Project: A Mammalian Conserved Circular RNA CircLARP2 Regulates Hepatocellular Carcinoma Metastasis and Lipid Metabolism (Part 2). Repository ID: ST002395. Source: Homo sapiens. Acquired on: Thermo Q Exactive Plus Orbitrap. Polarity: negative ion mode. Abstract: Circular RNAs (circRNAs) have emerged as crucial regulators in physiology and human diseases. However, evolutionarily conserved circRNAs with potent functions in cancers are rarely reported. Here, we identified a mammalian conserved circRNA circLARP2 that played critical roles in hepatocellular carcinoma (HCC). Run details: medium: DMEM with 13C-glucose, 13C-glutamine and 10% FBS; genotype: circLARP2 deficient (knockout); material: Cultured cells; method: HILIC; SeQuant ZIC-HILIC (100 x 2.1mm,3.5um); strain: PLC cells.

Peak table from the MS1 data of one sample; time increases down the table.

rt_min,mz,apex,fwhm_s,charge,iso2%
5.46,638.316,2.0e5,3,-,-
5.46,684.332,2.0e5,4,-,-
5.46,535.308,1.8e5,3,-,-
5.46,694.264,1.6e5,3,-,-
5.46,464.293,1.6e5,2,-,-
5.47,618.351,8.4e5,3,-,-
5.47,620.358,8.3e5,3,-,-
5.47,679.316,7.6e5,3,1,-
5.47,492.350,4.8e5,3,-,-
5.47,129.936,3.5e5,6,-,-
5.47,488.337,3.1e5,2,-,-
5.47,497.366,2.9e5,3,-,-
5.47,614.338,2.8e5,3,-,-
5.47,257.212,1.8e5,3,-,-
5.47,690.352,1.8e5,4,-,-
5.47,697.273,1.7e5,3,-,-
5.47,635.306,1.5e5,3,-,-
5.47,493.353,8.6e5,3,1,-
5.47,495.360,7.2e5,3,1,-
5.47,490.343,4.8e5,3,-,-
5.47,639.320,4.5e5,2,1,66
5.47,629.287,4.4e5,3,1,-
5.47,489.340,4.3e5,2,-,-
5.47,626.277,3.9e5,3,1,19
5.47,686.339,2.7e5,3,-,-
5.47,637.313,2.7e5,3,-,-
5.47,487.333,2.0e5,2,-,-
5.47,643.333,1.7e5,2,-,-
5.47,265.266,1.7e5,3,-,-
5.47,683.330,1.6e5,4,-,-
5.48,617.348,7.3e5,3,-,-
5.48,491.347,7.3e5,3,-,-
5.48,625.375,6.6e5,3,1,22
5.48,676.305,6.4e5,4,-,-
5.48,616.345,5.8e5,3,-,-
5.48,530.301,4.5e5,3,-,-
5.48,744.293,2.8e5,4,-,-
5.48,685.336,2.8e5,4,-,-
5.48,295.227,2.6e5,2,-,-
5.48,112.983,2.1e5,3,-,-
5.48,657.318,1.7e5,2,1,-
5.48,486.330,1.7e5,2,-,-
5.48,534.315,1.5e5,3,-,-
5.48,634.303,1.5e5,3,-,-
5.48,263.259,1.4e5,2,-,-
5.48,636.310,2.1e5,3,-,-
5.48,693.362,1.7e5,3,-,-
5.48,625.305,1.6e5,3,-,-
5.48,689.349,4.5e5,4,-,-
5.48,691.355,3.7e5,4,-,-
5.48,255.233,3.6e5,3,1,-
5.48,747.303,3.3e5,4,-,-
5.48,688.345,3.1e5,3,-,-
5.48,615.341,3.1e5,3,-,-
5.48,528.309,2.8e5,3,-,-
5.48,612.261,2.5e5,3,-,-
5.48,615.272,2.3e5,5,1,-
5.48,759.343,1.7e5,4,1,-
5.48,601.300,1.6e5,4,-,-
5.48,654.308,1.6e5,3,-,-
5.48,707.307,1.5e5,3,-,-
5.49,234.010,6.7e5,2,1,-
5.49,655.421,4.3e5,2,1,13
5.49,539.332,1.6e5,3,-,-
5.50,485.279,1.8e5,7,-,-
5.51,486.320,1.6e5,3,-,-
5.51,487.323,1.5e5,2,-,-
5.51,549.291,5.8e5,2,1,-
5.51,614.269,4.4e5,2,-,-
5.51,578.219,3.2e5,3,1,23
5.51,281.248,3.1e5,3,1,-
5.51,490.333,2.9e5,2,-,-
5.51,491.336,2.7e5,2,-,-
5.51,682.256,2.4e5,2,1,21
5.51,488.326,2.4e5,2,-,-
5.51,492.340,2.3e5,2,-,-
5.51,489.330,2.1e5,3,-,-
5.51,581.229,2.0e5,2,-,-
5.51,551.298,1.9e5,3,-,-
5.51,494.347,1.5e5,2,-,-
5.52,617.279,2.9e5,2,1,-
5.52,578.870,2.1e5,2,-,-
5.52,410.237,4.1e5,8,-,-
5.52,118.927,3.5e5,6,-,-
5.52,199.851,3.5e5,3,-,-
5.52,656.885,2.7e5,3,-,-
5.52,340.940,1.9e5,5,-,-
5.52,415.321,1.8e5,3,-,-
5.52,220.846,1.5e5,3,-,-
5.52,750.244,1.4e5,2,-,-
5.54,502.294,3.1e5,2,1,-
5.54,159.939,1.3e5,27,-,-
5.55,533.309,6.4e5,3,1,-
5.55,535.316,5.2e5,2,1,-
5.55,510.236,2.3e5,2,-,-
5.55,599.290,2.0e5,3,-,-
5.55,563.240,1.9e5,3,-,-
5.55,603.303,1.9e5,3,1,-
5.55,567.253,1.7e5,2,1,-
5.55,600.293,1.7e5,3,-,-
5.55,598.286,1.7e5,2,-,-
5.55,792.216,1.4e5,2,-,-
5.55,727.239,1.4e5,3,1,-
5.55,605.310,1.4e5,2,-,-
5.55,552.203,7.3e5,2,1,26
5.55,531.302,6.0e5,2,-,-
5.55,591.263,5.7e5,2,1,22
5.55,656.241,4.7e5,2,1,22
5.55,532.306,4.6e5,2,-,-
5.55,555.213,4.1e5,2,1,27
5.55,255.233,3.5e5,2,1,-
5.55,659.251,2.8e5,3,1,21
5.55,528.292,2.7e5,3,-,-
5.55,601.297,2.6e5,3,1,-
5.55,565.246,2.5e5,3,1,-
5.55,724.228,2.5e5,3,1,24
5.55,526.285,2.1e5,2,-,-
5.55,527.289,2.0e5,2,-,-
5.55,564.243,1.7e5,2,-,-
5.55,669.284,1.6e5,2,-,-
5.55,562.236,1.5e5,2,-,-
5.55,530.299,4.6e5,2,-,-
5.55,529.295,4.0e5,2,-,-
5.55,537.322,2.7e5,2,1,-
5.55,606.212,2.0e5,3,1,-
5.57,339.215,1.5e5,3,-,-
5.58,281.261,5.8e5,2,1,-
5.58,283.268,5.5e5,2,1,-
5.58,279.254,4.1e5,2,1,-
5.58,271.228,8.9e5,2,1,-
5.58,386.237,3.7e5,7,-,-
5.58,285.275,2.6e5,2,-,-
5.58,277.248,1.8e5,2,-,-
5.58,134.865,1.6e5,6,-,-
5.58,511.341,1.5e5,4,-,-
5.58,321.243,1.4e5,2,-,-
5.59,576.380,7.5e5,3,-,-
5.59,841.306,2.2e5,3,1,32
5.59,649.384,2.2e5,3,1,57
5.59,647.377,2.1e5,3,-,-
5.59,707.338,1.9e5,3,1,-
5.59,648.381,1.6e5,2,-,-
5.59,646.374,1.4e5,3,-,-
5.59,702.321,6.3e5,3,1,21
5.59,506.325,6.0e5,3,-,-
5.59,575.376,5.9e5,3,-,-
5.59,559.328,4.7e5,3,-,-
5.59,574.373,4.5e5,3,-,-
5.59,585.410,4.5e5,3,-,-
5.59,773.319,4.1e5,4,1,28
5.59,655.302,3.9e5,3,1,26
5.59,556.317,3.4e5,3,1,-
5.59,510.338,2.7e5,3,-,-
5.59,723.290,1.9e5,3,-,-
5.59,641.287,1.7e5,4,1,-
5.59,645.370,1.6e5,3,-,-
5.59,653.294,1.4e5,3,1,-
5.59,158.978,1.9e5,2,-,-
5.59,838.297,1.7e5,3,1,-
5.59,624.305,1.4e5,4,-,-
5.60,705.331,8.4e5,3,1,-
5.60,297.243,1.5e5,3,-,-
5.60,509.335,9.1e5,3,-,-
5.60,652.292,3.4e5,3,-,-
5.60,770.309,2.9e5,3,-,-
5.60,584.407,2.7e5,3,-,-
5.60,478.330,2.7e5,4,1,-
5.60,627.315,2.5e5,3,-,-
5.60,339.233,2.2e5,2,-,-
5.60,507.328,1.8e5,3,-,-
5.60,683.333,1.5e5,3,-,-
5.60,909.294,1.4e5,2,-,-
5.61,528.309,3.9e5,2,1,-
5.63,386.291,2.1e5,3,-,-
5.63,414.849,3.1e5,16,-,-
5.63,129.976,2.6e5,9,-,-
5.63,354.828,1.4e5,16,-,-
5.66,495.351,7.7e5,3,1,-
5.66,550.295,6.5e5,3,-,-
5.66,487.324,5.1e5,3,-,-
5.66,160.935,4.6e5,42,-,-
5.66,579.221,4.0e5,3,1,-
5.66,539.263,2.2e5,2,-,-
5.66,561.331,1.9e5,3,-,-
5.66,559.325,1.8e5,3,-,-
5.66,604.240,1.7e5,3,-,-
5.66,560.328,1.6e5,2,-,-
5.67,488.327,9.2e5,3,-,-
5.67,617.279,7.0e5,3,1,-
5.67,581.229,5.9e5,3,1,27
5.67,685.266,3.7e5,3,1,27
5.67,536.252,2.9e5,3,1,29
5.67,818.231,1.8e5,3,1,-
5.67,126.930,1.7e5,3,-,-
5.67,700.215,1.4e5,4,1,-
5.68,490.334,8.8e5,3,-,-
5.68,489.331,7.8e5,3,-,-
5.68,484.314,7.7e5,3,1,-
5.68,492.341,7.3e5,3,-,-
5.68,682.256,6.1e5,3,1,19
5.68,486.321,5.3e5,3,-,-
5.68,551.298,3.8e5,3,1,-
5.68,281.248,3.6e5,2,-,-
5.68,497.358,3.2e5,3,-,-
5.68,619.286,2.5e5,4,-,-
5.68,632.227,2.3e5,3,1,27
5.68,558.321,1.6e5,3,-,-
5.68,635.237,1.4e5,3,1,-
5.68,750.244,3.1e5,3,1,27
5.68,753.254,1.8e5,3,-,-
5.69,183.856,2.1e5,6,-,-
5.69,119.907,1.9e5,35,-,-
5.70,134.894,5.9e5,9,-,-
5.70,201.859,3.6e5,15,-,-
5.70,565.383,1.6e5,4,-,-
5.70,567.390,1.4e5,4,-,-
5.70,310.931,2.7e5,16,-,-
5.71,148.061,7.2e5,7,-,-
5.71,250.145,1.8e5,4,-,-
5.71,446.906,1.8e5,9,-,-
5.71,512.879,1.4e5,4,-,-
5.72,330.899,7.8e5,15,1,-
5.72,386.862,4.4e5,11,-,-
5.72,216.853,4.0e5,18,-,-
5.72,242.943,4.0e5,16,-,-
5.72,308.916,2.9e5,11,-,-
5.72,180.899,2.5e5,10,-,-
5.72,182.900,2.0e5,11,-,-
5.72,602.849,2.0e5,9,-,-
5.72,250.887,1.4e5,9,-,-
5.72,118.927,4.5e5,23,-,-
5.72,885.550,3.2e5,26,-,-
5.72,136.891,3.2e5,12,-,-
5.72,557.356,3.1e5,6,1,-
5.72,554.346,2.9e5,4,1,-
5.72,530.270,2.5e5,3,1,-
5.72,118.900,2.5e5,3,-,-
5.72,534.861,2.2e5,10,-,-
5.72,736.829,2.2e5,4,-,-
5.72,242.906,1.8e5,2,-,-
5.72,454.850,1.7e5,10,-,-
5.72,258.901,1.5e5,8,-,-
5.73,442.894,4.1e5,11,-,-
5.73,476.834,1.4e5,16,-,-
5.73,464.878,8.9e5,10,1,43
5.73,532.866,6.5e5,9,-,-
5.73,600.854,5.1e5,9,-,-
5.73,668.842,3.5e5,9,-,-
5.73,150.889,1.9e5,3,-,-
5.73,376.903,1.8e5,9,-,-
5.73,340.860,1.7e5,5,-,-
5.73,670.837,1.6e5,3,-,-
5.73,514.893,1.6e5,9,-,-
5.73,590.825,1.5e5,5,-,-
5.73,522.837,1.5e5,11,-,-
5.73,400.883,1.4e5,4,-,-
5.73,444.891,1.3e5,11,-,-
5.73,374.906,5.3e5,11,-,-
5.73,502.271,4.8e5,2,-,-
5.73,102.933,3.6e5,71,1,-
5.73,378.918,2.7e5,11,-,-
5.73,646.858,2.3e5,4,-,-
5.73,320.871,1.9e5,10,-,-
5.73,544.821,1.4e5,10,-,-
5.74,262.911,4.0e5,16,-,-
5.74,136.894,3.1e5,22,-,-
5.74,144.923,9.4e5,43,-,-
5.74,297.243,6.5e5,2,1,-
5.76,464.314,9.3e5,2,1,-
5.76,533.366,4.1e5,2,-,-
5.76,610.281,3.4e5,3,1,-
5.76,796.286,2.4e5,2,1,-
5.76,436.283,2.1e5,2,-,-
5.76,531.359,1.8e5,2,-,-
5.76,864.274,1.4e5,2,-,-
5.76,638.313,1.4e5,2,-,-
5.76,535.373,6.7e5,2,1,-
5.76,537.379,6.6e5,2,1,-
5.76,539.386,5.2e5,2,1,-
5.76,514.307,4.4e5,2,1,33
5.76,728.298,3.6e5,2,1,-
5.76,595.334,2.7e5,3,1,-
5.76,541.393,2.4e5,2,-,-
5.76,532.362,1.6e5,2,-,-
5.76,596.266,1.5e5,2,-,-
5.77,660.311,7.5e5,2,1,7
5.77,534.369,1.9e5,3,-,-
5.77,678.269,1.5e5,3,-,-
5.77,129.936,3.8e5,41,-,-
5.77,346.862,2.7e5,15,-,-
5.78,270.862,4.8e5,16,-,-
5.79,198.864,1.8e5,15,-,-
5.79,510.882,3.8e5,10,-,-
5.79,462.878,2.9e5,11,-,-
5.79,158.892,1.9e5,23,-,-
5.79,478.847,1.8e5,9,-,-
5.79,282.883,1.7e5,15,-,-
5.80,215.921,2.6e5,14,1,-
5.80,148.939,2.4e5,72,-,-
5.80,410.860,2.3e5,16,-,-
5.80,326.188,8.4e5,15,-,-
5.80,466.294,2.3e5,4,1,-
5.80,296.890,1.4e5,10,-,-
5.80,469.304,1.4e5,5,-,-
5.80,742.832,1.4e5,5,-,-
5.80,240.929,2.9e5,14,-,-
5.80,298.894,1.5e5,8,-,-
5.81,402.894,8.3e5,15,-,-
5.81,184.916,3.1e5,23,-,-
5.81,318.875,2.9e5,11,-,-
5.81,388.858,2.9e5,10,-,-
5.81,724.873,2.7e5,9,-,-
5.81,392.865,2.2e5,7,-,-
5.81,324.877,2.2e5,11,-,-
5.81,674.844,2.0e5,5,1,-
5.81,352.828,1.8e5,10,-,-
5.81,384.862,1.6e5,10,-,-
5.81,566.900,1.4e5,11,-,-
5.81,243.953,1.4e5,7,-,-
5.81,368.280,1.4e5,3,-,-
5.81,470.881,6.0e5,6,1,-
5.81,656.885,5.4e5,5,-,-
5.81,538.869,4.2e5,11,1,-
5.81,482.837,3.5e5,10,-,-
5.81,430.925,3.0e5,11,-,-
5.81,606.856,3.0e5,6,-,-
5.81,274.885,2.9e5,15,-,-
5.81,340.940,2.3e5,5,-,-
5.81,220.846,2.0e5,7,-,-
5.81,185.911,1.7e5,15,-,-
5.81,528.841,1.5e5,6,-,-
5.81,484.832,1.5e5,5,-,-
5.81,598.853,1.5e5,10,-,-
5.82,313.909,2.7e5,15,-,-
5.82,327.180,2.1e5,12,-,-
5.82,299.259,1.7e5,2,-,-
5.82,199.851,7.0e5,6,-,-
5.82,200.851,1.8e5,5,-,-
5.82,521.913,1.4e5,9,-,-
5.83,223.841,3.6e5,14,-,-
5.83,578.870,2.9e5,5,-,-
5.83,530.865,2.1e5,9,-,-
5.83,498.913,2.1e5,5,-,-
5.83,550.825,1.8e5,9,-,-
5.83,361.166,1.5e5,12,-,-
5.83,393.172,5.3e5,19,-,-
5.83,230.869,2.1e5,15,-,-
5.83,460.853,1.5e5,6,-,-
5.83,324.295,1.4e5,2,-,-
5.83,312.254,2.4e5,3,-,-
5.83,461.159,2.1e5,6,-,-
5.83,136.910,1.5e5,43,-,-
5.84,555.368,1.5e5,2,-,-
5.86,640.246,7.3e5,3,1,7
5.86,327.127,5.3e5,2,-,-
5.86,356.129,3.4e5,2,1,-
5.86,539.218,3.2e5,2,1,-
5.86,494.242,3.1e5,3,1,-
5.86,618.339,2.6e5,3,1,-
5.86,344.280,2.1e5,2,-,-
5.86,776.221,2.0e5,3,1,-
5.86,335.154,1.9e5,2,-,-
5.86,513.300,1.8e5,3,-,-
5.86,562.229,1.7e5,3,-,-
5.86,585.302,1.7e5,2,1,-
5.86,658.204,1.6e5,3,1,-
5.86,686.326,1.6e5,2,-,-
5.86,549.252,1.4e5,3,-,-
5.86,443.307,7.0e5,2,-,-
5.86,553.361,5.8e5,4,1,-
5.86,444.310,5.4e5,2,-,-
5.86,515.307,4.4e5,2,1,-
5.86,517.314,4.1e5,2,1,-
5.86,575.268,3.9e5,3,1,-
5.86,708.233,3.8e5,3,1,-
5.86,519.320,3.3e5,2,1,-
5.86,443.199,3.1e5,2,1,29
5.86,590.217,3.1e5,2,1,-
5.86,643.256,2.2e5,2,1,-
5.86,521.328,1.7e5,2,-,-
5.87,337.160,2.0e5,2,-,-
5.87,490.330,1.5e5,3,-,-
5.87,547.245,1.4e5,2,-,-
5.88,557.356,5.4e5,2,1,30
5.88,607.383,3.4e5,3,-,-
5.88,532.371,3.1e5,2,-,-
5.88,609.389,2.9e5,3,1,-
5.88,173.926,2.7e5,35,-,-
5.88,567.390,2.6e5,2,-,-
5.88,565.383,2.4e5,3,-,-
5.88,463.208,1.6e5,2,-,-
5.88,566.387,1.6e5,2,-,-
5.88,603.369,1.5e5,3,-,-
5.88,564.380,1.4e5,3,-,-
5.88,148.061,7.3e5,14,-,-
5.88,534.378,6.1e5,2,-,-
5.88,533.375,5.5e5,2,-,-
5.88,597.349,5.3e5,2,1,14
5.88,395.220,5.1e5,2,1,-
5.88,554.346,4.5e5,2,1,23
